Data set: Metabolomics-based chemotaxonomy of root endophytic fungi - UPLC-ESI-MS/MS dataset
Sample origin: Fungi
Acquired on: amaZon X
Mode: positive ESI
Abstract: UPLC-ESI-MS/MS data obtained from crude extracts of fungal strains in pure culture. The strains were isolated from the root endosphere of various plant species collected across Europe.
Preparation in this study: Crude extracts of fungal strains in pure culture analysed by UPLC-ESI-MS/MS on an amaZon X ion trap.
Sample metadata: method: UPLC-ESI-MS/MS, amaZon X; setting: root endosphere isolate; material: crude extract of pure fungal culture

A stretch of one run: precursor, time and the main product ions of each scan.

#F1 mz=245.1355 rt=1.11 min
120.065, 999; 132.147, 76; 136.084, 70; 153.053, 101; 161.084, 66; 163.025, 258; 171.116, 104; 174.990, 175; 180.959, 154; 187.201, 222; 188.959, 78; 196.897, 84; 199.116, 349; 201.042, 168; 217.083, 659; 225.077, 153; 227.102, 286; 243.050, 194

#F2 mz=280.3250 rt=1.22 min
135.135, 50; 147.958, 32; 152.998, 133; 154.000, 36; 180.018, 999; 181.023, 40; 182.007, 127; 245.252, 35; 248.145, 36; 249.081, 79; 252.191, 33; 262.030, 56; 262.952, 60

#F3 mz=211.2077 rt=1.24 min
103.043, 160; 105.084, 187; 133.147, 321; 136.022, 185; 138.033, 216; 147.053, 283; 151.084, 246; 167.053, 356; 181.109, 916; 181.866, 219; 183.053, 999; 186.866, 173; 191.222, 376; 191.959, 76; 193.022, 197; 193.895, 63; 194.148, 410

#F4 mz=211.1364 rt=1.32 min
122.959, 100; 124.990, 137; 134.084, 75; 183.093, 999; 187.178, 89; 191.074, 126; 192.986, 44; 194.116, 369

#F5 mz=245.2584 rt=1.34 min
120.084, 999; 126.991, 112; 135.021, 207; 147.175, 173; 150.959, 189; 161.043, 121; 165.115, 115; 173.021, 130; 180.928, 187; 186.148, 343; 187.038, 205; 189.172, 136; 199.116, 421; 215.091, 143; 217.054, 485; 224.915, 432; 226.154, 202; 226.917, 123

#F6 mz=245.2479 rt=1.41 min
120.045, 999; 131.021, 131; 161.115, 57; 173.104, 258; 181.116, 86; 185.998, 75; 189.022, 61; 197.178, 72; 198.054, 116; 198.991, 52; 206.991, 195; 215.059, 233; 215.959, 53; 216.787, 172; 217.038, 695; 225.035, 72; 225.991, 390; 227.075, 182

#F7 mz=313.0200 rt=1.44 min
109.089, 170; 123.104, 117; 133.107, 147; 149.041, 170; 155.944, 185; 199.949, 187; 205.128, 145; 219.085, 125; 256.018, 999; 257.252, 204; 258.053, 109; 283.084, 173; 284.023, 147; 293.140, 115; 293.959, 229; 295.162, 275; 296.056, 273; 297.147, 179

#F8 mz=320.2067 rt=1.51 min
132.874, 68; 162.011, 155; 182.075, 53; 190.020, 166; 190.969, 49; 191.977, 47; 246.991, 91; 264.209, 43; 272.095, 74; 275.144, 77; 287.121, 56; 290.037, 999; 290.987, 117; 299.898, 59; 302.089, 43; 302.958, 47; 303.130, 47; 304.803, 45

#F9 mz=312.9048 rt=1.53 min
108.990, 580; 117.127, 260; 133.024, 257; 142.959, 425; 146.997, 291; 149.178, 310; 172.209, 310; 177.024, 426; 199.848, 770; 237.228, 294; 251.846, 488; 255.962, 999; 257.264, 339; 279.182, 273; 293.077, 675; 295.137, 639; 296.054, 254; 298.127, 544

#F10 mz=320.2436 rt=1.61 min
135.017, 91; 161.946, 112; 162.922, 73; 165.112, 114; 181.016, 123; 191.991, 73; 219.972, 81; 231.866, 61; 267.115, 68; 272.157, 80; 275.065, 136; 275.850, 77; 290.061, 999; 290.999, 277; 300.803, 83; 301.072, 146; 302.882, 152; 303.152, 74

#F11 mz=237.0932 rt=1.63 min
117.998, 999; 137.116, 162; 150.020, 132; 164.988, 334; 177.101, 349; 181.053, 138; 187.115, 107; 189.058, 125; 191.078, 114; 195.026, 602; 201.122, 237; 206.941, 315; 217.093, 340; 218.000, 279; 218.150, 214; 218.992, 525; 219.245, 315; 221.053, 167

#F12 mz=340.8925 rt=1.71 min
109.140, 172; 205.080, 123; 229.169, 132; 233.085, 133; 265.221, 226; 267.240, 113; 270.961, 142; 277.193, 194; 279.045, 224; 282.217, 174; 295.000, 162; 296.095, 145; 311.082, 169; 321.120, 127; 322.093, 999; 322.876, 196; 323.204, 247; 325.116, 240

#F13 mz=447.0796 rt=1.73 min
148.974, 999; 149.876, 216; 204.965, 193; 217.024, 221; 278.963, 425; 280.005, 205; 307.100, 391; 318.045, 232; 335.077, 572; 374.232, 289; 389.150, 263; 391.113, 352; 400.173, 160; 406.706, 160; 410.084, 293; 427.180, 173; 427.999, 556; 429.976, 243

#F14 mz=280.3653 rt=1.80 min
147.981, 73; 153.011, 77; 180.021, 999; 181.033, 111; 182.081, 140; 187.080, 31; 252.105, 45; 262.068, 41; 263.173, 85

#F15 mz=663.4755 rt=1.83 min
365.428, 63; 454.883, 72; 495.219, 337; 496.217, 168; 496.530, 61; 507.148, 73; 551.219, 965; 552.201, 380; 552.550, 60; 553.179, 83; 599.708, 59; 607.268, 999; 607.495, 56; 607.874, 61; 608.241, 489; 617.803, 85; 618.367, 72; 646.899, 77

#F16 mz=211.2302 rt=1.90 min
107.144, 93; 135.141, 180; 139.178, 391; 143.084, 185; 151.074, 999; 155.082, 223; 174.959, 210; 183.098, 391; 191.013, 185; 192.147, 163; 193.209, 136; 193.975, 652; 195.079, 52

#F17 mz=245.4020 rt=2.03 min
103.076, 70; 120.056, 999; 123.030, 59; 126.053, 36; 127.053, 57; 144.088, 33; 147.107, 51; 181.116, 40; 200.053, 68; 202.116, 40; 203.897, 34; 211.966, 163; 216.053, 56; 217.085, 519; 221.835, 59; 226.892, 99; 227.866, 84; 228.150, 102

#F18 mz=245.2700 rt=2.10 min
102.053, 117; 120.058, 999; 120.866, 73; 121.107, 77; 131.143, 122; 149.024, 101; 179.022, 142; 184.115, 91; 186.229, 183; 187.185, 179; 199.039, 227; 207.080, 84; 211.897, 67; 213.105, 133; 215.010, 167; 217.046, 522; 226.022, 93; 227.022, 152

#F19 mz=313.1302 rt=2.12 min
103.006, 205; 109.116, 162; 149.033, 146; 155.980, 188; 199.919, 309; 209.897, 183; 211.965, 140; 226.178, 140; 227.084, 203; 239.055, 192; 241.147, 193; 255.989, 999; 277.100, 319; 293.012, 150; 295.139, 241; 296.210, 150; 296.678, 121; 297.014, 413

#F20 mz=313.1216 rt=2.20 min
111.127, 221; 116.982, 204; 121.053, 283; 133.057, 278; 137.049, 284; 173.116, 286; 188.995, 235; 199.983, 999; 212.071, 235; 249.209, 234; 252.011, 236; 253.068, 459; 256.034, 844; 257.181, 383; 268.179, 259; 271.959, 295; 285.187, 240; 297.171, 755

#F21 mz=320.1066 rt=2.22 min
145.115, 87; 161.980, 109; 165.144, 91; 180.996, 105; 198.115, 114; 213.168, 83; 231.115, 91; 253.116, 93; 271.983, 223; 283.098, 85; 290.046, 999; 291.074, 85; 295.865, 130; 297.725, 95; 300.111, 94; 301.005, 110; 302.030, 431; 302.956, 95

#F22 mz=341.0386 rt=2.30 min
109.131, 191; 143.928, 120; 179.085, 97; 185.897, 90; 207.026, 191; 260.960, 154; 283.208, 90; 294.217, 100; 295.051, 223; 306.098, 284; 310.984, 267; 318.812, 94; 321.036, 94; 322.086, 999; 323.093, 704; 324.022, 176; 324.249, 117; 330.772, 146

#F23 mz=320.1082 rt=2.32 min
107.909, 103; 135.158, 90; 149.053, 92; 161.987, 237; 162.991, 71; 181.026, 237; 185.053, 125; 258.103, 101; 272.004, 155; 275.156, 114; 277.053, 85; 278.241, 86; 283.146, 81; 290.072, 999; 297.707, 198; 300.985, 142; 302.212, 73; 302.956, 164

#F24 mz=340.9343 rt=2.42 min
147.866, 240; 189.147, 195; 211.115, 169; 247.300, 200; 265.166, 190; 277.058, 400; 278.092, 138; 280.097, 199; 295.052, 529; 303.066, 182; 304.335, 203; 305.012, 149; 312.168, 233; 322.082, 999; 323.043, 399; 324.165, 289; 325.098, 488; 328.165, 212

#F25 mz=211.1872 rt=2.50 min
119.928, 625; 153.022, 732; 154.928, 370; 155.152, 435; 175.147, 623; 183.034, 999; 191.147, 535; 191.897, 361; 193.928, 215

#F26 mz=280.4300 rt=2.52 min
147.959, 88; 153.025, 210; 161.079, 43; 164.053, 34; 176.003, 49; 179.985, 999; 180.943, 92; 181.141, 93; 182.036, 116; 218.915, 49; 225.079, 34; 231.022, 43; 245.119, 52; 249.107, 51; 252.091, 81; 253.064, 31; 261.138, 64; 263.202, 43

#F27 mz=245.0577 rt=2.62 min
111.959, 58; 120.058, 973; 145.084, 319; 169.928, 49; 172.051, 73; 174.022, 48; 186.078, 74; 190.995, 138; 199.053, 105; 200.053, 114; 200.959, 49; 203.115, 50; 203.897, 72; 207.056, 87; 215.051, 342; 215.946, 96; 217.100, 999; 224.840, 139

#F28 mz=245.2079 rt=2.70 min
120.082, 999; 131.023, 220; 135.959, 104; 137.178, 83; 162.959, 68; 183.178, 136; 185.053, 58; 186.225, 340; 199.029, 53; 200.159, 229; 200.990, 112; 209.110, 353; 211.866, 82; 215.043, 214; 217.045, 926; 218.083, 48; 224.988, 131; 227.116, 144

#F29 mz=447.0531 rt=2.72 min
129.053, 274; 141.131, 350; 149.045, 999; 166.979, 883; 260.973, 419; 271.147, 333; 277.928, 525; 306.344, 295; 310.079, 420; 329.275, 253; 334.971, 723; 354.031, 361; 359.273, 443; 385.168, 293; 389.243, 689; 391.110, 778; 408.995, 435; 430.022, 361

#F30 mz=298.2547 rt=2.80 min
152.938, 47; 180.049, 680; 180.996, 131; 182.079, 77; 183.106, 51; 238.972, 32; 242.033, 75; 278.970, 73; 279.300, 119; 280.038, 999; 280.759, 32; 281.208, 79

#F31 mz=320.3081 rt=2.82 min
164.907, 108; 181.038, 190; 190.078, 96; 192.959, 128; 208.053, 156; 259.067, 123; 272.025, 123; 274.766, 125; 275.083, 138; 287.147, 122; 290.085, 999; 291.017, 295; 297.732, 126; 300.974, 107; 303.086, 168; 304.084, 86; 308.990, 107; 318.165, 146

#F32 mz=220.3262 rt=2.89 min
120.071, 39; 161.133, 592; 185.084, 160; 200.990, 155; 202.100, 999

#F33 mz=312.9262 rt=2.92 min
144.987, 312; 156.014, 271; 172.147, 245; 177.134, 266; 187.920, 211; 191.022, 217; 199.909, 279; 255.923, 999; 257.176, 157; 266.075, 290; 267.125, 136; 272.928, 297; 280.897, 257; 293.141, 234; 294.150, 207; 295.018, 162; 295.709, 174; 297.132, 293

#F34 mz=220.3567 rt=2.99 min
109.135, 273; 120.147, 277; 155.013, 135; 161.146, 681; 176.178, 150; 201.206, 390; 201.836, 999; 202.086, 782; 202.802, 298

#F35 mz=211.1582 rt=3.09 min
100.025, 237; 123.894, 129; 125.084, 999; 127.052, 144; 133.108, 494; 151.178, 670; 175.143, 72; 176.022, 379; 181.030, 204; 183.115, 246; 191.073, 34; 191.958, 118; 194.146, 603; 209.209, 349

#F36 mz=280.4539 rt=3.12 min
123.115, 44; 152.981, 106; 154.104, 45; 160.959, 32; 164.039, 33; 180.004, 999; 181.056, 90; 182.048, 121; 206.961, 34; 234.210, 34; 249.081, 70; 262.011, 49; 263.207, 56; 265.252, 34

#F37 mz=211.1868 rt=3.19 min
110.083, 243; 123.923, 75; 133.022, 999; 153.017, 63; 155.124, 235; 180.908, 579; 183.052, 717; 191.991, 807; 192.897, 579; 193.127, 278; 203.835, 194

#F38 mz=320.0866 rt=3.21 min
133.110, 66; 151.016, 153; 161.916, 281; 162.990, 68; 181.023, 346; 183.022, 79; 190.042, 66; 194.978, 128; 202.134, 106; 216.990, 68; 265.209, 111; 270.835, 63; 274.210, 64; 290.067, 999; 300.277, 209; 301.122, 121; 302.018, 480; 310.121, 129

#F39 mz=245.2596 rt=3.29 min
120.096, 999; 135.145, 139; 147.169, 144; 149.959, 250; 154.052, 179; 161.014, 350; 172.995, 294; 181.991, 180; 183.115, 162; 186.187, 495; 203.026, 327; 203.245, 166; 215.147, 201; 217.099, 619; 224.999, 203; 226.770, 370; 227.179, 197; 230.772, 135

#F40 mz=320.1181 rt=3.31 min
181.020, 129; 189.991, 68; 197.053, 59; 233.273, 60; 234.022, 77; 237.803, 71; 255.897, 70; 256.991, 79; 272.007, 66; 274.036, 124; 290.040, 999; 290.926, 81; 291.115, 87; 295.834, 96; 297.723, 87; 300.192, 87; 301.043, 79; 302.178, 74

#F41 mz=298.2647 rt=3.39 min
152.936, 43; 179.975, 518; 181.023, 57; 182.016, 55; 215.046, 30; 241.972, 69; 253.059, 59; 263.127, 58; 278.936, 34; 279.192, 88; 279.732, 254; 280.067, 999; 281.006, 83

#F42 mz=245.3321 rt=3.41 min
105.086, 161; 119.045, 229; 120.039, 956; 121.084, 119; 121.918, 163; 133.084, 108; 177.115, 96; 181.959, 172; 186.204, 161; 188.115, 326; 189.003, 541; 197.115, 226; 199.898, 114; 201.959, 87; 215.079, 127; 217.043, 999; 225.084, 109; 226.031, 85

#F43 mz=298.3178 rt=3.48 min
123.958, 30; 142.047, 44; 180.004, 572; 180.991, 96; 241.983, 45; 263.265, 31; 279.019, 73; 279.213, 67; 280.040, 999; 280.835, 72; 281.059, 119; 295.895, 36

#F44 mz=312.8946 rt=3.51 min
109.143, 590; 151.043, 451; 156.036, 463; 199.978, 941; 209.959, 294; 238.991, 488; 253.020, 386; 253.991, 427; 255.930, 999; 267.084, 402; 268.022, 354; 274.903, 432; 279.147, 472; 282.959, 413; 293.041, 875; 294.030, 514; 294.999, 399; 297.072, 531

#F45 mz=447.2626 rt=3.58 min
148.979, 999; 167.032, 385; 292.023, 154; 329.959, 246; 334.362, 182; 335.024, 515; 346.928, 198; 383.083, 207; 385.772, 173; 390.900, 316; 391.118, 342; 395.136, 165; 415.077, 203; 428.199, 347; 428.980, 227; 429.999, 165; 430.167, 154; 430.789, 174

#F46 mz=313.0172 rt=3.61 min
123.061, 152; 130.022, 189; 151.928, 225; 191.022, 152; 198.034, 303; 199.949, 612; 212.019, 334; 253.117, 147; 255.987, 999; 256.934, 175; 268.243, 197; 273.272, 312; 275.274, 289; 279.977, 241; 295.195, 157; 296.145, 345; 297.072, 332; 301.897, 180

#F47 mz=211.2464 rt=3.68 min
113.897, 136; 136.053, 361; 138.111, 58; 150.990, 110; 151.180, 464; 154.959, 131; 166.146, 129; 166.988, 123; 183.135, 50; 190.053, 573; 190.930, 565; 191.217, 281; 191.871, 999; 193.084, 366; 194.208, 539; 195.053, 311

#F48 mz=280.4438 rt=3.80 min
119.978, 53; 123.065, 43; 136.994, 37; 149.988, 53; 153.021, 119; 154.079, 71; 163.972, 32; 180.022, 999; 181.034, 45; 182.035, 109; 183.016, 38; 245.187, 56; 261.075, 77

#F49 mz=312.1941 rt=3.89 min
117.081, 106; 145.056, 592; 146.084, 90; 176.073, 72; 177.007, 999; 178.008, 60; 188.003, 501; 189.068, 37; 199.930, 37; 205.925, 46; 212.045, 32; 237.153, 30; 256.010, 49; 287.242, 48; 294.008, 36; 295.140, 120

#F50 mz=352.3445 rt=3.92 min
164.933, 609; 213.054, 254; 214.922, 783; 226.084, 249; 246.022, 264; 250.995, 642; 267.147, 272; 289.053, 270; 292.991, 301; 307.176, 533; 315.931, 425; 319.991, 417; 321.902, 260; 330.323, 310; 334.102, 999; 335.055, 890; 336.115, 257; 349.929, 338

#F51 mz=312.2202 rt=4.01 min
145.015, 219; 155.966, 229; 175.076, 189; 176.923, 288; 177.104, 373; 178.021, 253; 188.008, 339; 188.897, 232; 199.973, 397; 227.147, 201; 236.959, 269; 251.147, 214; 251.834, 199; 253.132, 199; 256.007, 999; 284.210, 280; 292.159, 342; 295.054, 327

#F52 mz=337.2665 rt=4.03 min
136.084, 196; 196.022, 210; 211.867, 177; 230.022, 153; 249.053, 166; 281.928, 268; 288.038, 194; 290.985, 191; 293.955, 241; 295.984, 214; 300.065, 278; 300.973, 171; 301.861, 277; 306.028, 211; 317.038, 231; 318.070, 172; 319.077, 999; 320.040, 294

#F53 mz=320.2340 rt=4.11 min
151.180, 62; 162.000, 249; 181.050, 212; 189.986, 94; 191.053, 62; 233.071, 78; 262.084, 79; 273.004, 72; 275.075, 96; 287.974, 105; 290.016, 999; 291.071, 218; 295.773, 102; 300.053, 107; 301.104, 101; 301.772, 84; 303.029, 103; 303.240, 153

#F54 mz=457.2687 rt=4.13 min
228.079, 74; 285.080, 131; 286.223, 65; 322.056, 86; 356.993, 98; 395.112, 129; 396.966, 60; 401.166, 63; 413.000, 104; 413.154, 60; 420.366, 61; 421.034, 88; 422.993, 97; 427.043, 91; 429.062, 66; 437.522, 65; 439.093, 999; 440.177, 445

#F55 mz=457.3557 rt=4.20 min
170.017, 113; 239.036, 285; 285.019, 675; 286.036, 110; 300.974, 206; 339.060, 151; 357.046, 344; 358.152, 69; 395.104, 501; 396.139, 114; 411.063, 109; 413.088, 264; 414.157, 98; 421.116, 348; 422.116, 291; 439.134, 999; 440.125, 413; 441.200, 170

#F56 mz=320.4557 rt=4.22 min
149.164, 74; 161.989, 191; 174.031, 53; 216.984, 66; 237.961, 52; 245.072, 86; 253.991, 53; 273.702, 78; 283.111, 93; 284.194, 84; 284.996, 67; 287.065, 65; 290.061, 999; 291.107, 52; 301.026, 260; 301.352, 56; 302.128, 238; 303.966, 65

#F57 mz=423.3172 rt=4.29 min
124.059, 54; 170.052, 400; 181.026, 363; 182.059, 70; 236.135, 58; 254.120, 70; 263.103, 78; 277.021, 170; 281.099, 999; 282.109, 135; 290.115, 49; 295.041, 226; 313.003, 142; 323.053, 122; 325.117, 74; 387.115, 146; 405.119, 362; 406.131, 141

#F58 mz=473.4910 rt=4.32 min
244.038, 335; 265.900, 185; 283.063, 225; 300.085, 170; 300.999, 396; 338.971, 177; 345.932, 167; 396.089, 257; 412.190, 255; 423.102, 270; 427.979, 262; 438.058, 223; 441.020, 206; 443.055, 157; 455.104, 999; 456.142, 491; 457.149, 447; 457.882, 199

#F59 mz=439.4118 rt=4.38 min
181.043, 569; 182.030, 88; 186.047, 189; 236.105, 299; 254.099, 273; 263.079, 90; 281.110, 909; 282.092, 133; 285.058, 130; 293.054, 124; 311.027, 249; 321.054, 198; 329.013, 273; 339.099, 259; 341.065, 129; 403.149, 224; 421.153, 999; 422.120, 347

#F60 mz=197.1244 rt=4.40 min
149.053, 429; 153.058, 999; 177.053, 677; 177.928, 150; 179.052, 69

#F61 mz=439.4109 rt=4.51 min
181.039, 457; 236.064, 201; 254.088, 274; 267.060, 118; 281.064, 681; 281.211, 109; 282.066, 157; 293.054, 118; 311.019, 239; 321.038, 156; 329.012, 290; 339.053, 268; 341.070, 218; 393.139, 107; 403.125, 283; 421.123, 999; 422.063, 337; 423.090, 151

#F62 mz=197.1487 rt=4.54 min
124.080, 122; 135.049, 523; 141.022, 999; 152.990, 232; 167.178, 384; 172.928, 612; 177.142, 120; 177.990, 216; 178.921, 796

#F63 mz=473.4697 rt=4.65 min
283.069, 120; 301.041, 359; 302.138, 152; 337.062, 133; 355.066, 167; 373.071, 196; 412.201, 170; 437.110, 303; 438.046, 310; 439.306, 136; 441.175, 142; 453.968, 163; 454.153, 183; 455.097, 999; 456.129, 392; 456.960, 281; 457.174, 226; 457.340, 112

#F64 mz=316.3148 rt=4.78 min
138.080, 70; 164.047, 92; 165.029, 158; 182.059, 999; 183.034, 145; 236.118, 185; 237.080, 52; 279.096, 32; 280.043, 91; 298.073, 32

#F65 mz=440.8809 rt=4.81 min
186.009, 70; 212.060, 90; 266.071, 122; 269.031, 77; 281.104, 87; 296.046, 67; 311.082, 103; 323.067, 85; 341.048, 117; 354.000, 76; 363.133, 71; 380.143, 71; 395.052, 68; 405.068, 155; 421.182, 345; 422.070, 226; 423.090, 999; 424.132, 398

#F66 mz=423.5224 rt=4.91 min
170.072, 467; 181.044, 167; 236.129, 103; 254.126, 86; 277.041, 109; 281.137, 500; 282.103, 107; 295.044, 527; 296.035, 87; 313.047, 295; 323.073, 86; 325.115, 59; 379.150, 128; 387.146, 146; 388.070, 59; 405.128, 999; 406.123, 323; 407.124, 66

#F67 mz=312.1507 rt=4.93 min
115.010, 112; 137.035, 169; 145.013, 869; 147.109, 112; 177.033, 999; 188.012, 219; 199.913, 172; 203.116, 127; 212.046, 119; 218.070, 325; 237.036, 160; 246.010, 157; 255.881, 164; 280.022, 115; 292.061, 188; 294.869, 177; 296.101, 138; 298.022, 148

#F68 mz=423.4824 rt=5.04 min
170.088, 316; 181.061, 183; 236.041, 156; 251.041, 108; 254.135, 146; 277.007, 108; 281.056, 366; 294.999, 275; 296.004, 118; 313.011, 273; 323.040, 109; 379.081, 117; 387.056, 162; 388.141, 108; 404.113, 132; 405.124, 999; 406.073, 385; 407.193, 282

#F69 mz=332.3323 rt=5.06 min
120.075, 35; 163.995, 32; 180.058, 999; 181.040, 79; 195.986, 82; 198.031, 59; 214.042, 260; 266.043, 52; 296.069, 658; 297.105, 158; 313.291, 64; 313.720, 59; 314.084, 271; 314.999, 32

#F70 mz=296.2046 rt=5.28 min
137.076, 87; 154.011, 348; 170.008, 111; 184.014, 999; 185.007, 96; 193.987, 85; 198.000, 156; 211.989, 91; 220.020, 102; 222.038, 87; 247.090, 97; 249.208, 86; 265.038, 124; 269.147, 76; 274.967, 85; 276.913, 74; 278.106, 293; 279.821, 68

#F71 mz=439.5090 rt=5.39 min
181.031, 501; 186.003, 127; 236.069, 441; 254.150, 213; 281.065, 739; 282.060, 194; 285.033, 116; 321.007, 206; 329.037, 212; 339.058, 334; 341.056, 166; 355.026, 143; 379.094, 200; 403.103, 359; 404.116, 137; 421.106, 999; 422.083, 834; 423.083, 424

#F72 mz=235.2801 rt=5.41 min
156.928, 174; 163.112, 539; 164.018, 205; 165.049, 173; 173.071, 351; 175.133, 228; 178.928, 229; 187.126, 776; 189.061, 449; 191.013, 819; 193.070, 664; 197.991, 200; 205.171, 558; 207.038, 882; 215.061, 366; 216.104, 254; 217.058, 366; 219.997, 999

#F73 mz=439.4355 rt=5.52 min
181.019, 299; 186.042, 191; 236.094, 302; 254.066, 305; 263.114, 132; 281.119, 573; 285.108, 114; 293.024, 262; 311.049, 256; 321.098, 274; 323.088, 84; 328.986, 210; 339.024, 143; 379.159, 89; 403.144, 179; 421.113, 999; 422.144, 427; 423.164, 119

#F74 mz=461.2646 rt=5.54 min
207.964, 167; 276.090, 546; 288.075, 176; 332.979, 611; 335.855, 169; 344.118, 330; 350.981, 916; 414.077, 179; 415.165, 186; 419.145, 224; 424.121, 173; 425.051, 321; 426.090, 169; 442.103, 401; 442.360, 165; 443.095, 999; 444.106, 831; 445.020, 363
